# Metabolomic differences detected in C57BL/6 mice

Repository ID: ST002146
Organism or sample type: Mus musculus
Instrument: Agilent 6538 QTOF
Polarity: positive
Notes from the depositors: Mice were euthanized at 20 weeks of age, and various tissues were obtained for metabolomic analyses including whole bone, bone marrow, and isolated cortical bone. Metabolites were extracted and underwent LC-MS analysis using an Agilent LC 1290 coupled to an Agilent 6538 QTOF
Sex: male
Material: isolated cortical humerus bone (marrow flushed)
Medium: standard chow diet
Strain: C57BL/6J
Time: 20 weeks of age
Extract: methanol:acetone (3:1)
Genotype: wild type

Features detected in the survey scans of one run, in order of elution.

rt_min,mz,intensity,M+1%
7.81,186.105,1.8e3,-
7.81,256.902,1.5e3,-
7.81,192.859,1.4e3,-
7.83,115.975,5.2e3,-
7.83,305.148,1.7e3,-
7.83,150.933,1.3e3,-
7.86,217.103,5.0e3,-
7.86,349.176,1.6e3,-
7.86,132.928,1.3e3,-
7.86,187.102,1.2e3,-
7.88,174.874,1.3e3,-
7.90,484.256,3.6e3,-
7.90,140.915,3.1e3,-
7.90,130.998,2.3e3,-
7.90,714.394,2.0e3,-
7.90,322.946,1.9e3,-
7.90,151.126,1.7e3,-
7.90,484.593,1.5e3,-
7.93,120.933,7.8e3,-
7.93,108.957,3.4e3,-
7.93,295.147,1.8e3,-
7.95,245.013,5.4e3,-
7.95,223.030,4.2e3,-
7.95,139.121,3.2e3,-
7.95,152.901,1.5e3,-
7.97,178.884,3.3e3,-
7.97,220.854,2.5e3,-
7.97,104.954,2.3e3,-
7.99,220.984,1.3e3,-
8.02,230.884,7.4e3,-
8.02,254.965,3.1e3,-
8.02,200.034,1.9e3,-
8.02,295.990,1.5e3,-
8.04,280.020,1.6e3,-
8.04,208.986,1.4e3,-
8.06,498.596,2.5e3,-
8.08,736.406,1.9e3,87
8.08,241.877,1.3e3,-
8.11,153.064,3.7e3,-
8.11,205.905,2.6e3,-
8.11,178.103,1.7e3,-
8.11,206.885,1.2e3,-
8.13,123.962,5.3e3,-
8.13,132.099,4.2e3,-
8.13,665.296,3.3e3,106
8.13,101.114,1.5e3,-
8.13,121.964,1.4e3,-
8.13,106.062,1.3e3,-
8.15,295.188,1.8e3,-
8.15,135.102,1.3e3,-
8.15,292.869,1.3e3,-
8.15,192.859,1.2e3,-
8.18,532.170,8.7e3,33
8.18,162.916,3.7e3,-
8.18,574.124,1.7e3,-
8.18,172.856,1.4e3,-
8.20,110.941,4.7e3,-
8.22,115.975,6.4e3,-
8.22,305.154,2.5e3,-
8.22,186.105,1.8e3,-
8.22,229.085,1.4e3,-
8.22,150.933,1.4e3,-
8.27,103.053,1.6e3,-
8.27,158.946,1.4e3,-
8.27,187.102,1.2e3,-
8.29,236.851,1.2e3,-
8.29,193.159,1.2e3,-
8.31,143.995,5.3e3,-
8.31,197.886,1.6e3,-
8.33,120.968,5.3e3,-
8.33,186.100,1.8e3,-
8.33,289.119,1.4e3,-
8.36,120.964,5.7e3,-
8.36,231.905,4.0e3,-
8.38,241.882,1.2e3,-
8.40,254.866,1.3e3,-
8.40,133.072,1.3e3,-
8.40,101.068,1.2e3,-
8.42,527.951,3.4e3,-
8.42,112.046,3.1e3,-
8.42,201.883,2.6e3,-
8.42,213.886,1.6e3,-
8.42,144.923,1.4e3,-
8.42,161.106,1.4e3,-
8.45,220.860,2.6e3,-
8.45,232.886,1.4e3,-
8.47,212.140,3.4e3,-
8.47,116.947,2.4e3,-
8.52,161.977,1.3e3,-
8.54,295.147,1.5e3,-
8.54,197.886,1.4e3,-
8.54,215.134,1.3e3,-
8.56,305.154,1.9e3,-
8.56,197.891,1.9e3,-
8.56,186.105,1.6e3,-
8.56,107.070,1.6e3,-
8.58,213.139,1.5e3,-
8.61,542.627,3.4e3,61
8.61,153.060,2.7e3,-
8.61,540.975,1.6e3,-
8.61,172.130,1.6e3,-
8.63,147.087,6.2e3,-
8.63,132.099,2.8e3,-
8.63,117.957,1.7e3,-
8.63,130.998,1.6e3,-
8.63,113.105,1.4e3,-
8.65,591.325,1.5e3,-
8.65,387.201,1.5e3,-
8.67,142.974,4.1e3,-
8.67,244.072,2.3e3,-
8.67,185.058,1.4e3,-
8.67,241.877,1.3e3,-
8.67,369.085,1.3e3,-
8.70,198.121,2.4e3,-
8.70,641.041,1.7e3,134
8.70,413.261,1.5e3,-
8.72,282.902,1.5e3,-
8.74,178.884,2.0e3,-
8.74,116.947,1.8e3,-
8.74,1221.978,1.4e3,-
8.77,557.299,3.4e3,-
8.79,120.968,5.0e3,-
8.79,158.946,1.4e3,-
8.79,242.131,1.4e3,-
8.81,159.965,2.0e3,-
8.81,262.918,1.9e3,-
8.81,300.868,1.3e3,-
8.83,246.857,2.3e3,-
8.86,285.271,1.5e3,-
8.86,150.933,1.4e3,-
8.88,212.100,2.7e3,-
8.88,128.960,2.2e3,-
8.90,172.856,2.1e3,-
8.92,112.954,9.3e3,-
8.92,120.964,5.5e3,-
8.92,571.976,2.6e3,125
8.92,608.017,2.4e3,136
8.92,158.946,1.8e3,-
8.92,107.070,1.4e3,-
8.95,133.072,1.6e3,-
8.95,144.990,1.4e3,-
8.95,189.134,1.2e3,-
8.95,570.662,1.2e3,-
8.97,212.140,2.9e3,-
8.97,116.970,1.9e3,-
8.99,186.105,2.2e3,-
9.02,608.686,1.8e3,-
9.02,213.881,1.6e3,-
9.04,107.947,6.6e3,-
9.04,152.901,1.7e3,-
9.04,172.861,1.5e3,-
9.04,161.101,1.4e3,-
9.06,178.889,1.6e3,-
9.06,193.928,1.3e3,-
9.06,106.062,1.2e3,-
9.08,204.884,2.8e3,-
9.08,305.148,2.3e3,-
9.11,186.100,4.2e3,-
9.11,198.125,1.8e3,-
9.11,227.111,1.3e3,-
9.11,285.089,1.2e3,-
9.13,103.053,1.6e3,-
9.13,272.873,1.3e3,-
9.15,586.649,2.8e3,-
9.15,116.947,2.0e3,-
9.15,134.891,2.0e3,-
9.17,175.915,1.7e3,-
9.20,143.995,4.5e3,-
9.20,364.867,1.8e3,-
9.20,323.221,1.4e3,-
9.22,115.975,4.5e3,-
9.22,296.062,2.3e3,-
9.22,174.874,1.4e3,-
9.22,104.954,1.4e3,-
9.22,289.119,1.3e3,-
9.24,221.015,7.2e3,-
9.24,111.510,3.9e3,-
9.24,342.058,2.3e3,-
9.24,161.472,1.2e3,-
9.26,184.070,6.9e3,-
9.26,128.960,3.0e3,-
9.26,348.072,1.7e3,-
9.26,161.981,1.5e3,-
9.26,670.707,1.2e3,-
9.29,126.961,4.8e3,-
9.29,601.329,2.3e3,118
9.31,172.856,1.5e3,-
9.31,161.101,1.5e3,-
9.31,151.126,1.2e3,-
9.33,115.956,4.1e3,-
9.33,909.456,1.4e3,92
9.33,285.276,1.3e3,-
9.36,139.100,2.6e3,-
9.36,116.069,2.2e3,-
9.36,256.902,1.8e3,-
9.38,193.923,1.6e3,-
9.42,616.001,3.0e3,83
9.42,132.075,3.0e3,-
9.45,117.957,1.3e3,-
9.49,120.964,5.2e3,-
